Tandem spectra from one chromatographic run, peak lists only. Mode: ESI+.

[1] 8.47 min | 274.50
major [>50%]: 149.0240
minor [<15%]: 57.0691	89.0594	104.9997	121.0268	129.0664	133.0909	143.0537	150.0261	161.0645	177.1127	205.0879	206.0952	227.0696	233.0849	250.1132	251.1181	258.1176	260.1924	268.1371	270.2868	272.0960

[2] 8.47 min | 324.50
major [>50%]: 120.0815
moderate [15-50%]: 89.0600	133.0872	177.1148	296.1861	313.1575	316.1823
minor [<15%]: 121.0844	161.0652	166.0876	199.1282	221.1435	273.1289	290.1078	301.1400	304.6975	305.1587	307.1322	314.1582	315.1441	319.1564	321.1418

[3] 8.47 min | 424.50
major [>50%]: 133.0854	273.1253	407.1726	409.1896	413.2449	415.2599	416.2509	418.1956	419.1989
moderate [15-50%]: 89.0599	149.0241	177.1145	221.0891	305.1570	395.2346	400.2690	405.1602	405.7628	406.2701	414.2313	420.2206	421.1497

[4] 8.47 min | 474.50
major [>50%]: 341.0172	429.0895	445.1212
moderate [15-50%]: 89.0585	133.0839	147.0639	295.1035	342.0187	343.0179	435.2509	446.1272	451.1978	452.2829	453.2120	453.3434	455.2502	457.2590	459.2839	461.2981	461.7966	462.3064	465.1725

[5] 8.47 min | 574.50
major [>50%]: 547.3351	564.3628
moderate [15-50%]: 133.0857	548.3408	565.3672	569.3145
minor [<15%]: 89.0595	175.1045	177.1122	221.1357	265.1638	489.2345	543.3030	549.3384	560.3282	561.3333	562.3377	566.3675	570.3137	571.3391	572.3642	572.8661

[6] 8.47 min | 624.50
major [>50%]: 591.3569	608.3815	609.3879	613.3391
moderate [15-50%]: 133.0843	177.1108	592.3605	604.3524	610.3887	614.3455
minor [<15%]: 89.0582	221.1372	265.1619	309.1864	547.3290	587.3262	588.3309	593.3544	605.3550	611.3861	615.3364	622.3597

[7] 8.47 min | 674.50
major [>50%]: 669.3077
moderate [15-50%]: 489.2303	653.3321	655.2848	655.7825	670.3134	671.3110
minor [<15%]: 133.0847	175.1063	289.1493	418.1932	490.2326	561.1838	602.3143	646.2761	650.3967	654.3402	656.2884	666.2742	666.7706	667.2693	672.3105

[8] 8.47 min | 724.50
major [>50%]: 713.3381
moderate [15-50%]: 714.3438	715.3398
minor [<15%]: 489.2252	692.7656	697.4313	701.4230	701.7789	703.4211	704.4238	704.9521	705.4246	707.4135	708.4137	710.4362	715.4293	716.3401	717.3643	719.4082	720.4136	721.4290	722.4286

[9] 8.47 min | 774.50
major [>50%]: 757.3658
moderate [15-50%]: 751.4476	752.4493	752.9699	753.4514	755.4629	756.4366	758.3698	759.3638	760.4587	760.7863	761.4661	761.8036	762.1413	762.4635	766.4635	766.8016	767.1395	767.4714	767.8077	768.4620	769.4569

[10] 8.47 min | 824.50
major [>50%]: 803.5001	803.8243	804.1590	804.4904	805.4775	806.4774	807.4855	808.5018	808.9985	809.4898	810.5034	816.4896
moderate [15-50%]: 801.4647	803.1587	804.8333	811.4950	812.4838	814.4946	816.9867	818.4785	820.9998	821.3273

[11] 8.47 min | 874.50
major [>50%]: 864.4234	865.4159
moderate [15-50%]: 850.5267	855.5022	862.4874	863.4288	864.0338	864.5201	865.0366	866.4368	869.5110	870.5175	872.0281	872.5287
minor [<15%]: 843.5289	849.5237	853.4987	854.5087	854.8575	854.9911	856.5164	871.0436

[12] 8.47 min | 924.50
major [>50%]: 907.4588	921.4406	922.4465
moderate [15-50%]: 902.3704	902.5137	903.5133	904.5569	905.0670	905.5500	908.4528	909.5068	910.5229	911.5481	915.5303	916.5367	919.5698	920.0690	920.4683	920.5649
minor [<15%]: 899.5475	903.3705	921.0452

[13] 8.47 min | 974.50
major [>50%]: 950.5511	951.4977	957.5458	958.5509	959.0500	959.3978	959.5492	960.5637
moderate [15-50%]: 951.0621	953.4979	953.5636	955.5597	956.5476	958.0326	960.3834	962.0918	965.2216	966.3536	966.5612	967.4828	969.5145	971.5687

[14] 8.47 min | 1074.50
major [>50%]: 1051.4844
moderate [15-50%]: 1050.4775	1052.4823	1072.4617
minor [<15%]: 489.2358	633.2943	1033.4761	1053.4851	1054.4906	1054.6180	1055.6417	1058.4122	1059.4014	1060.4092	1061.1102	1067.2222	1068.6144	1069.6151	1070.1057	1070.6194	1071.3022	1071.5892

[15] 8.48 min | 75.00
major [>50%]: 59.0513
moderate [15-50%]: 69.0444
minor [<15%]: 51.0247	53.0003	53.0386	55.0557	56.0515	57.0327	58.9975	60.0429	60.0832	61.0327	65.0371	66.0455	70.0644	72.0452	72.0778

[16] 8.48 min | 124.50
major [>50%]: 58.0640	118.0861
moderate [15-50%]: 59.0484
minor [<15%]: 55.0532	59.0723	61.0382	65.0374	70.0646	71.0656	72.0801	73.0656	77.0378	84.0460	91.0523	107.0706	114.0658	114.0947	115.0930	117.0942	119.0919	121.0281	122.0948

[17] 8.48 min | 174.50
major [>50%]: 105.0690	107.0472	130.0305	135.0437	149.0233	162.1107	163.0392
moderate [15-50%]: 65.0379	67.0535	70.0634	73.0644	77.0363	84.9582	88.0192	91.0524	118.0858	120.0805	130.0629	133.0636	135.1002	137.0997	157.0876

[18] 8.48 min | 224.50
major [>50%]: 104.9992	161.0622	205.1597
moderate [15-50%]: 143.0530	145.1016	149.0238	159.0658	165.0541
minor [<15%]: 57.0689	77.0371	91.0546	93.0683	128.0613	129.0698	150.0359	188.0734	204.1055	206.1615	211.1404	219.1715	220.1792	222.1130

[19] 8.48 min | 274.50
major [>50%]: 149.0243
moderate [15-50%]: 161.0636
minor [<15%]: 57.0702	105.0007	121.0301	130.0508	131.0703	133.0859	150.0280	161.0957	175.1082	205.0869	227.0750	233.0900	250.1160	251.1192	258.1098	260.1920	263.1597	270.2781	271.1867	272.0951

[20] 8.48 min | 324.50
major [>50%]: 120.0818
moderate [15-50%]: 89.0604	133.0865	296.1870	313.1575
minor [<15%]: 103.0548	105.0009	121.0842	161.0640	166.0888	173.0930	177.1148	273.1281	274.1197	290.1122	301.1469	307.1292	310.0597	314.1610	315.1353	316.1850	317.1092

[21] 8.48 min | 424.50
major [>50%]: 89.0601	133.0840	221.0824	273.1222	391.2144	393.2102	397.2567	399.2566	409.1858	412.2330	413.2438	415.2482	417.2516	418.1953	419.2072
moderate [15-50%]: 147.0665	257.0720	295.1006	405.2135	405.7659	407.1702	416.2596

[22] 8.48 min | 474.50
major [>50%]: 133.0856	341.0193	342.0197	429.0919	435.2505	445.1222	461.2954	461.7902
moderate [15-50%]: 147.0642	221.0850	343.0102	369.1251	431.0920	443.7674	444.2747	451.2000	453.2126	453.3461	459.2842	462.3029	465.1868	467.2120

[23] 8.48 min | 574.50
major [>50%]: 547.3380	564.3616
moderate [15-50%]: 133.0868	548.3373	565.3671	569.3164
minor [<15%]: 89.0605	177.1124	221.1407	489.2357	543.3013	544.3160	549.3497	560.3325	561.3353	562.3337	565.2607	566.3654	570.3262	571.3481	572.3610	572.8674

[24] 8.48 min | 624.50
major [>50%]: 591.3580	608.3842	609.3892	613.3419
moderate [15-50%]: 133.0860	177.1121	592.3620	604.3523	610.3899	614.3446
minor [<15%]: 89.0598	221.1386	265.1634	587.3304	588.3290	593.3633	605.3551	610.1843	611.3885	612.1786	615.3424	622.3610

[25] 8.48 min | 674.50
major [>50%]: 669.3138
moderate [15-50%]: 653.3433	655.2864	655.7867	670.3179	671.3145
minor [<15%]: 133.0871	155.0712	175.1077	177.1138	289.1531	418.1964	489.2345	561.1887	602.3159	631.3525	650.4052	654.3403	656.2897	666.2799	666.7760	672.3171

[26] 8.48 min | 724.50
major [>50%]: 713.3364
moderate [15-50%]: 714.3412	715.3400
minor [<15%]: 489.2315	697.4294	700.4133	701.4188	705.4108	706.3965	709.9478	710.4359	710.7863	711.4376	712.1981	712.4177	716.3390	717.3397	718.3894	719.4234	720.4402	721.4203	722.4336

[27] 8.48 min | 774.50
major [>50%]: 757.3596	766.8012
moderate [15-50%]: 738.9568	752.4655	752.9667	753.4602	753.9582	758.3635	759.3918	760.4587	760.8109	761.4715	761.8038	762.1425	762.4720	766.4690	767.1378	767.4736	768.1469	768.4420	769.9321	771.8057

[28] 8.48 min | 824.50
major [>50%]: 803.8270	804.1607	804.4906	808.4932	809.4926	810.5021	816.4917
moderate [15-50%]: 787.4937	798.4987	799.1609	799.5014	802.4931	803.1557	803.4843	804.8333	806.4763	808.8334	808.9973	811.5015	816.9977	817.4750	818.4948

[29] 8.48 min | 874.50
major [>50%]: 864.4082	865.4118
moderate [15-50%]: 866.4135
minor [<15%]: 576.2629	846.3869	849.5246	850.5204	854.4895	856.4965	861.5014	862.5099	863.0126	863.4234	863.4999	864.0307	865.0320	868.5051	869.5027	870.5215	871.5289	872.0303	872.5326

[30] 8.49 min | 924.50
major [>50%]: 902.3726	907.4535	921.4361
moderate [15-50%]: 903.3723	904.3845	908.4662	909.4730	919.5629	920.0753	922.4437
minor [<15%]: 902.0085	902.5160	904.5411	906.5390	907.2266	910.5375	911.4982	913.5511	916.5262	920.4594	920.5799	921.5756

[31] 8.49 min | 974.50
major [>50%]: 950.5445	951.4814	959.3956	959.5348	960.5317	961.5931	967.0759	971.5599
moderate [15-50%]: 951.0526	951.9006	952.8956	954.5787	956.5486	957.5276	958.0499	958.5347	959.0580	960.3929	965.5544	966.3597	967.5524	971.0917

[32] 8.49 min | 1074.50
major [>50%]: 1050.4755	1051.4818
moderate [15-50%]: 1052.4882	1072.4611
minor [<15%]: 1033.4613	1053.4940	1054.6346	1055.6356	1056.6378	1057.1152	1058.4010	1059.4011	1060.4121	1060.6071	1061.6277	1062.6161	1067.5656	1068.6398	1069.1163	1071.0487	1071.6306	1072.2694

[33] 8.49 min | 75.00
major [>50%]: 59.0499
moderate [15-50%]: 53.0027	69.0440
minor [<15%]: 51.0214	52.0130	53.0399	55.0550	56.0480	57.0309	57.0555	58.0292	60.0490	60.0790	61.0269	61.0393	65.0379	67.0558	70.0631	72.0783	72.9992

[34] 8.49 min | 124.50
major [>50%]: 58.0655	118.0854
moderate [15-50%]: 59.0731	65.0388
minor [<15%]: 51.0237	55.0545	59.0480	60.0812	67.0530	69.0338	69.0653	72.0817	73.0640	77.0385	78.0371	84.0456	91.0521	92.0541	109.0135	119.0902	121.0315	122.0880

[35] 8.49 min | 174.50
major [>50%]: 130.0318	135.0425	149.0225	157.0885	162.1098	163.0367
moderate [15-50%]: 67.0527	81.0664	84.9571	88.0206	91.0548	93.0679	107.0485	117.0585	120.0810	133.0659	150.0264	156.0886	158.0922	159.0751	170.0941	171.0956

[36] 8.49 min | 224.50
major [>50%]: 105.0013	149.0242	161.0641	205.1597
moderate [15-50%]: 204.1064	220.1820	222.1169
minor [<15%]: 77.0390	91.0548	93.0727	111.1175	115.0585	121.0283	129.0682	130.0731	159.0661	165.0571	209.1509	211.1433	213.1684	217.1070	217.1884

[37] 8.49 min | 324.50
major [>50%]: 120.0805
moderate [15-50%]: 89.0605	133.0875	296.1861	313.1547
minor [<15%]: 87.0444	104.9989	121.0841	161.0642	166.0870	175.0912	177.1125	227.1181	273.1240	274.1136	301.1364	304.6987	307.1316	314.1640	315.1385	316.1849	319.1501

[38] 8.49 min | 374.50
major [>50%]: 89.0582	133.0842	338.1933
moderate [15-50%]: 69.0333	73.0467	87.0439	99.0436	129.0535	149.0222	155.0680	241.1355	266.9989	327.2003	338.6945	346.7057	355.0735	355.2264	357.0684	359.1732	371.1003
minor [<15%]: 111.0449	131.0728

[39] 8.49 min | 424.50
major [>50%]: 133.0843	235.1092	413.2457	418.2000	419.2044
moderate [15-50%]: 89.0583	177.1137	221.0830	273.1228	289.1518	295.1041	305.1498	341.0269	402.2058	403.1947	405.1930	405.7643	407.1685	408.2562	414.2193	415.2570	416.2428

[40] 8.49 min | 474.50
major [>50%]: 341.0189	445.1217	461.2953
moderate [15-50%]: 133.0856	221.0851	264.9372	342.0218	429.0901	430.0932	435.2558	443.7706	444.2732	446.1231	447.1155	453.2087	453.3456	454.2296	459.2880	461.7958	465.1826	467.1616	472.2744

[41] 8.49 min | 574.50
major [>50%]: 547.3343	564.3600
moderate [15-50%]: 133.0858	548.3381	565.3623	569.3171
minor [<15%]: 89.0589	177.1120	221.1382	489.2308	543.3034	544.3068	560.3280	562.3370	563.3530	565.2578	566.3589	567.3616	570.3229	571.3519	572.3589	572.8685

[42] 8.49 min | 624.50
major [>50%]: 591.3604	608.3868	609.3931
moderate [15-50%]: 133.0865	177.1133	592.3645	610.3925	613.3444	614.3494
minor [<15%]: 89.0602	175.0988	221.1391	355.0699	587.3300	588.3356	593.3635	604.3595	605.3611	610.1876	611.3909	615.3375	622.3644

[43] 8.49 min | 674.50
major [>50%]: 669.3116
moderate [15-50%]: 489.2327	653.3398	655.2834	655.7789	670.3188	671.3111
minor [<15%]: 133.0870	155.0714	175.1067	177.1136	289.1512	418.1949	490.2336	602.3154	631.3566	650.3944	654.3441	656.2803	666.2693	666.7691	672.3156

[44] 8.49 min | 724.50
major [>50%]: 713.3376
moderate [15-50%]: 714.3433	715.3423
minor [<15%]: 489.2327	683.4351	693.0972	696.4286	706.3991	716.3438	717.3497	720.4374	721.4244	722.4361

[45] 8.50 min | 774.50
major [>50%]: 757.3594	761.4669	761.8030	767.1418	767.4727
moderate [15-50%]: 751.4489	752.4460	752.9614	753.4557	758.3742	759.3806	760.8087	760.9596	761.1402	762.1378	762.4652	763.9446	765.4522	766.4711	766.8038	767.8035	768.4684

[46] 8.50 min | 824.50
major [>50%]: 803.8271	804.1632	804.4854	804.8230	808.4972	816.4901
moderate [15-50%]: 794.5036	799.1635	799.4852	803.4966	805.4709	806.4825	807.4819	809.0084	809.4830	810.0048	810.5134	811.4918	812.4896	815.4951	817.0093	818.4866

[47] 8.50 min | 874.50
major [>50%]: 864.4127	865.4156
moderate [15-50%]: 866.4201
minor [<15%]: 418.1906	489.2282	576.2684	690.3121	747.3333	840.5134	846.4019	849.5178	853.5092	854.5121	855.0204	855.5107	862.4896	863.4277	864.0314	867.4202	870.5125	872.0286	872.5273

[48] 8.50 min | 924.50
major [>50%]: 902.3679	903.3680
moderate [15-50%]: 904.3676	907.4414	908.4326	919.5540	920.0670	920.4556	921.4302	922.4294
minor [<15%]: 902.5201	904.5496	905.0441	905.5487	906.5568	909.4515	911.5364	914.5426	915.5566	919.0584	920.5603	921.5575

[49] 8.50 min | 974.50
major [>50%]: 951.4744	957.5259	958.0444	958.5523	959.3971	959.5565	960.4043	960.5812	966.3548
moderate [15-50%]: 937.5530	950.5709	951.0535	951.5425	953.5432	956.5476	959.0444	964.5353	965.5325	966.0374	967.0661	972.2246	972.5692

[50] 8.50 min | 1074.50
major [>50%]: 1050.4769	1051.4817
moderate [15-50%]: 1052.4838	1072.4625
minor [<15%]: 633.2897	1053.4824	1054.4702	1054.6310	1055.6360	1058.4023	1059.3950	1060.4005	1061.1069	1061.3870	1061.6119	1068.6204	1069.1145	1069.6124	1070.1171	1070.6161	1071.5557	1071.6249

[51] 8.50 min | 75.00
major [>50%]: 59.0502
moderate [15-50%]: 58.0661	69.0434
minor [<15%]: 51.0221	52.9999	53.0343	55.0539	56.0493	56.9622	58.0271	60.0492	60.0776	61.0233	61.0388	65.0337	67.0519	72.0777

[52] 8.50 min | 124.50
major [>50%]: 58.0657	118.0859
moderate [15-50%]: 59.0492	59.0726	121.0285
minor [<15%]: 51.0235	55.0559	65.0377	67.0554	70.0651	72.0808	77.0393	79.0523	81.0656	84.0446	85.0642	93.0624	109.0131	114.0890	119.0872	120.0794	121.0900

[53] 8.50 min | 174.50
major [>50%]: 88.0229	91.0547	130.0336	135.0450	149.0237	162.1139
moderate [15-50%]: 67.0552	70.0653	77.0401	84.0827	84.9589	86.0051	93.0638	95.0862	107.0492	110.0719	157.0891	160.1141	161.1059	163.0446	163.1236	170.0976

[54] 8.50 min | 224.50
major [>50%]: 104.9992	149.0236	161.0630	205.1578
moderate [15-50%]: 91.0524	93.0685	145.0977	159.0650	165.0563	177.1245	204.1052	219.1750	220.1789	222.1140
minor [<15%]: 69.0683	77.0365	115.0530	119.0834	121.0612	133.0994	155.0723	195.1173

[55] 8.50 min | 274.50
major [>50%]: 149.0226
minor [<15%]: 57.0690	104.9991	121.0264	149.0990	150.0246	161.0630	161.0937	177.1085	205.0865	207.0195	225.1131	227.0676	234.0891	250.1099	252.1317	257.1390	260.1831	270.2751	271.1801	272.0965	272.1879

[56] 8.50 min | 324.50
major [>50%]: 120.0796
moderate [15-50%]: 89.0583	133.0844	177.1109	296.1802	313.1523	316.1783
minor [<15%]: 69.0336	87.0425	121.0816	161.0639	166.0860	173.0828	195.1208	219.1224	301.1385	303.1698	307.1242	313.0868	314.1565	315.1377	317.1116

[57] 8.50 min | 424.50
major [>50%]: 185.1186
moderate [15-50%]: 89.0600	133.0874	139.1142	149.0241	177.1113	223.0737	235.1049	273.1292	305.1662	397.2422	399.2637	405.1718	409.1868	410.1967	411.2256	413.2434	414.2478	415.2564	416.2690	418.2014	419.2142

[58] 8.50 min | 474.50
major [>50%]: 341.0189	429.0903	445.1248	459.2867	461.2972
moderate [15-50%]: 133.0856	147.0649	264.9362	430.0873	435.2504	443.2835	443.7675	446.1253	447.1191	453.2130	455.2474	457.2598	460.2916	461.8014	463.1604	465.1702	472.2779

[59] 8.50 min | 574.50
major [>50%]: 547.3342	564.3562
moderate [15-50%]: 133.0854	548.3357	565.3611	569.3146
minor [<15%]: 89.0589	177.1110	221.1371	489.2302	543.2953	556.3477	560.3185	561.3156	562.3461	565.2422	565.2954	566.3647	570.3270	571.3634	572.3581	572.8636

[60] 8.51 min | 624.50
major [>50%]: 591.3608	608.3867	609.3929
moderate [15-50%]: 133.0865	177.1132	592.3626	604.3592	610.3939	613.3444
minor [<15%]: 89.0602	221.1395	265.1671	355.0695	587.3323	588.3351	593.3685	605.3561	610.1856	611.3896	614.3470	615.3429	622.3668

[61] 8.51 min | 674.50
major [>50%]: 669.3120
moderate [15-50%]: 653.3439	655.2845	655.7846	670.3144	671.3171
minor [<15%]: 89.0603	133.0875	155.0706	175.1075	177.1131	289.1533	418.1960	489.2342	602.3173	650.3962	650.7394	654.3334	656.2855	666.2734	666.7727	672.3151

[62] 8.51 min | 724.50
major [>50%]: 713.3351
moderate [15-50%]: 714.3389	715.3385
minor [<15%]: 683.4266	716.3347	717.3427	719.4199	720.4246	721.4213

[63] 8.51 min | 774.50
major [>50%]: 757.3540	761.4663	766.7988	767.1405	767.4713
moderate [15-50%]: 751.4398	752.4433	752.9581	753.4605	758.3762	758.4467	759.3626	760.4648	760.7955	761.8046	762.1325	762.4608	764.4526	766.4673	767.8002	768.4625	771.4652

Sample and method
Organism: Homo sapiens
MS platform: TripleTOF 5600+
Method: SWATH positive mode
Material: serum
Clinical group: NASH with hepatocellular carcinoma
Study: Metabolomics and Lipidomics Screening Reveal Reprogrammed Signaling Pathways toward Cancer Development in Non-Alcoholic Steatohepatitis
